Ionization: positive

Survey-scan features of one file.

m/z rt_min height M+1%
550.523 15.58 5.6e1 -
606.587 15.58 4.8e1 -
568.575 15.58 3.6e1 -
652.643 15.58 3.5e1 -
453.779 15.58 3.2e1 -
520.483 15.58 2.7e1 -
546.482 15.58 2.5e1 -
518.458 15.58 2.0e1 -
256.909 15.58 1.7e1 -
590.562 15.58 5.1e1 62
594.580 15.58 5.0e1 -
548.503 15.58 3.7e1 -
663.635 15.58 2.3e1 -
583.583 15.58 2.1e1 -
653.657 15.58 1.7e1 -
589.220 15.59 2.0e1 -
186.975 15.60 3.9e1 -
660.610 15.60 3.7e1 -
470.453 15.60 1.9e1 -
102.125 15.60 1.8e1 -
144.983 15.61 6.2e1 -
522.501 15.61 4.8e1 -
620.599 15.61 4.6e1 -
595.582 15.61 2.9e1 -
661.630 15.61 2.7e1 -
380.330 15.61 2.3e1 -
594.261 15.62 5.8e1 -
648.625 15.62 4.8e1 -
526.515 15.62 3.4e1 -
508.467 15.62 2.8e1 -
619.416 15.62 2.7e1 -
928.226 15.62 2.5e1 -
678.670 15.62 2.4e1 -
138.982 15.62 2.3e1 -
532.467 15.62 2.1e1 -
706.655 15.62 1.7e1 -
136.020 15.62 1.7e1 -
184.983 15.63 8.6e1 -
471.247 15.63 5.8e1 -
606.579 15.63 5.7e1 -
